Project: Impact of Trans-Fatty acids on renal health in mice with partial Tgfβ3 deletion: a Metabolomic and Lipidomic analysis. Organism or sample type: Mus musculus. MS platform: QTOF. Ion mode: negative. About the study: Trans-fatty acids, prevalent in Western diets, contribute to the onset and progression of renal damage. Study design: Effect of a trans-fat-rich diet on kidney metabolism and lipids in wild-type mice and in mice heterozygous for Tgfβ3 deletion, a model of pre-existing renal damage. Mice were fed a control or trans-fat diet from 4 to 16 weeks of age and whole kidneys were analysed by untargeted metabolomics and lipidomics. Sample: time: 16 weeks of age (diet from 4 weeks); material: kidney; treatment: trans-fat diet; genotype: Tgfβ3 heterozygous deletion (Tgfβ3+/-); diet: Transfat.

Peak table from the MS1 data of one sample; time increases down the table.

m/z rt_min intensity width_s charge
262.911 28.27 1.1e3 106 -
162.933 28.27 9.7e2 25 -
420.841 28.32 3.3e3 733 -
188.942 28.32 1.2e3 6 -
131.968 28.32 1.1e3 21 -
310.965 28.34 1.1e3 7 -
321.896 28.34 9.9e2 35 -
151.894 28.34 9.2e2 21 -
291.883 28.34 8.9e2 35 -
256.934 28.35 1.2e3 82 -
181.992 28.35 1.1e3 105 -
376.926 28.35 9.4e2 27 -
365.889 28.37 1.4e3 211 -
618.787 28.37 9.4e2 22 -
203.941 28.39 1.5e3 155 -
184.920 28.39 9.2e2 49 -
508.876 28.39 8.8e2 12 -
233.944 28.39 8.6e2 8 -
148.953 28.40 1.4e3 169 -
336.874 28.40 1.3e3 16 -
246.935 28.40 9.1e2 46 -
104.957 28.40 8.9e2 22 -
482.814 28.40 8.6e2 61 -
532.019 28.44 2.1e3 104 -
474.844 28.44 1.1e3 33 -
165.979 28.44 1.0e3 51 -
95.953 28.44 9.7e2 50 -
416.847 28.44 8.8e2 31 -
336.869 28.47 1.0e3 7 -
371.901 28.47 1.0e3 159 -
878.087 28.47 9.4e2 17 -
294.887 28.49 1.0e3 98 -
385.981 28.50 1.9e3 298 -
256.894 28.50 1.0e3 101 -
268.982 28.50 9.4e2 23 -
295.990 28.50 8.6e2 21 -
274.863 28.50 8.6e2 9 -
191.000 28.52 1.1e3 25 -
904.964 28.52 8.9e2 16 -
505.804 28.54 1.0e3 10 -
264.999 28.54 9.2e2 42 -
290.934 28.55 1.0e3 37 -
219.931 28.57 1.3e3 332 -
180.914 28.59 1.8e3 8 -
180.901 28.60 2.7e3 16 -
188.947 28.60 1.6e3 68 -
86.977 28.62 1.6e3 422 -
97.946 28.62 1.1e3 13 -
272.867 28.62 8.6e2 23 -
201.893 28.64 8.7e2 46 -
256.933 28.65 9.0e2 18 -
191.931 28.67 1.3e3 13 -
398.884 28.67 1.1e3 85 -
472.968 28.67 1.0e3 67 -
351.907 28.67 9.8e2 69 -
340.203 28.67 9.2e2 26 -
276.898 28.67 9.0e2 6 -
191.948 28.69 2.8e3 555 -
305.915 28.69 1.1e3 86 -
104.996 28.69 9.8e2 8 -
116.986 28.70 1.4e3 95 -
306.911 28.70 1.4e3 16 -
207.920 28.70 1.1e3 32 -
309.860 28.70 9.7e2 55 -
478.975 28.70 9.0e2 57 -
178.977 28.72 1.2e3 13 -
592.965 28.72 9.5e2 54 -
103.950 28.74 1.4e3 188 -
538.961 28.79 1.2e3 386 -
141.889 28.79 9.4e2 34 -
128.878 28.80 3.2e3 503 -
336.872 28.80 1.1e3 21 -
250.145 28.80 1.1e3 71 -
340.858 28.80 1.0e3 84 -
376.927 28.80 9.0e2 14 -
172.868 28.82 1.6e3 245 -
656.883 28.82 9.4e2 27 -
353.856 28.82 9.3e2 6 -
225.897 28.84 9.2e2 25 -
131.968 28.84 9.0e2 37 -
473.285 28.84 8.6e2 22 -
180.904 28.85 2.4e3 12 -
144.923 28.85 1.1e3 99 -
131.995 28.87 1.0e3 15 -
162.933 28.87 9.0e2 65 -
160.976 28.89 2.4e3 16 -
178.955 28.89 1.2e3 17 -
306.860 28.90 1.3e3 302 -
165.041 28.90 9.0e2 13 -
612.959 28.90 8.8e2 28 -
188.941 28.92 1.5e3 22 -
191.931 28.92 1.0e3 5 -
137.901 28.94 1.3e3 66 -
151.895 28.94 1.1e3 47 -
178.993 28.94 9.7e2 33 -
638.953 28.95 1.9e3 420 -
260.916 28.97 1.3e3 67 -
666.838 28.97 8.8e2 48 -
222.950 28.99 1.5e3 291 -
97.946 28.99 1.0e3 74 -
301.932 29.00 1.0e3 82 -
662.955 29.00 9.7e2 57 -
256.895 29.00 8.9e2 8 -
268.983 29.00 8.6e2 12 -
524.975 29.02 9.7e2 149 -
295.989 29.02 9.6e2 26 -
235.999 29.04 1.6e3 656 -
227.967 29.04 9.9e2 8 -
188.933 29.05 1.2e3 12 -
94.995 29.05 1.0e3 104 -
268.981 29.05 9.1e2 4 -
340.204 29.07 9.5e2 7 -
236.949 29.07 8.6e2 29 -
180.913 29.09 1.8e3 25 -
178.977 29.09 1.3e3 50 -
185.925 29.09 9.5e2 9 -
562.963 29.09 8.7e2 28 -
384.864 29.09 8.6e2 10 -
606.038 29.10 1.6e3 284 -
350.860 29.10 9.6e2 14 -
191.931 29.14 9.9e2 13 -
117.936 29.15 1.1e3 34 -
578.968 29.15 8.7e2 43 -
129.938 29.19 1.5e3 149 -
295.990 29.20 1.1e3 140 -
472.836 29.20 1.0e3 132 -
248.887 29.20 8.8e2 8 -
94.918 29.24 1.7e3 516 -
265.971 29.24 1.3e3 212 -
290.934 29.24 1.0e3 48 -
272.959 29.24 1.0e3 70 -
179.903 29.27 1.1e3 78 -
276.899 29.27 9.3e2 9 -
256.934 29.27 9.0e2 9 -
201.892 29.27 8.8e2 44 -
233.941 29.32 8.6e2 7 -
255.939 29.32 8.6e2 29 -
398.884 29.34 1.1e3 100 -
260.915 29.34 9.6e2 12 -
248.937 29.34 8.6e2 25 -
178.953 29.35 1.5e3 218 -
291.884 29.35 1.2e3 31 -
336.871 29.35 1.1e3 11 -
371.901 29.35 1.0e3 56 -
363.930 29.35 8.8e2 18 -
303.914 29.37 1.0e3 14 -
229.917 29.37 8.8e2 61 -
236.928 29.39 1.0e3 83 -
336.877 29.40 9.3e2 6 -
165.979 29.40 9.2e2 15 -
141.889 29.40 8.9e2 23 -
952.107 29.40 8.9e2 33 -
344.980 29.40 8.7e2 10 -
954.104 29.40 8.7e2 15 -
57.951 29.42 2.2e3 471 -
1040.938 29.44 8.6e2 12 -
233.930 29.45 1.3e3 10 -
233.946 29.45 1.2e3 37 -
303.883 29.45 9.4e2 34 -
144.923 29.47 1.0e3 6 -
308.908 29.47 9.7e2 112 -
191.931 29.49 1.2e3 33 -
246.936 29.49 8.7e2 21 -
521.991 29.50 1.3e3 191 -
179.904 29.50 1.0e3 114 -
272.867 29.50 1.0e3 31 -
188.933 29.52 1.2e3 16 -
151.894 29.52 1.0e3 30 -
266.151 29.52 9.7e2 60 -
366.905 29.54 1.3e3 705 -
268.982 29.54 1.1e3 59 -
108.989 29.54 8.6e2 18 -
152.900 29.57 1.1e3 13 -
116.986 29.62 1.6e3 27 -
365.889 29.62 1.2e3 61 -
353.857 29.62 9.0e2 45 -
472.968 29.62 8.6e2 16 -
482.815 29.64 1.0e3 91 -
181.992 29.64 9.3e2 19 -
881.946 29.65 1.2e3 586 -
336.871 29.65 1.2e3 11 -
118.898 29.67 9.7e2 10 -
489.828 29.67 9.7e2 74 -
790.957 29.67 9.4e2 161 -
310.963 29.69 1.5e3 140 -
306.912 29.69 1.3e3 45 -
256.894 29.69 1.2e3 35 -
188.947 29.70 1.4e3 21 -
530.866 29.70 1.1e3 73 -
478.975 29.70 1.0e3 24 -
250.145 29.70 9.2e2 44 -
147.964 29.72 1.7e3 311 -
70.999 29.72 1.6e3 207 -
666.837 29.72 9.3e2 37 -
458.865 29.72 9.0e2 8 -
374.955 29.74 1.8e3 195 -
336.877 29.74 1.0e3 5 -
351.907 29.75 9.6e2 56 -
545.969 29.75 9.1e2 17 -
236.946 29.77 9.5e2 23 -
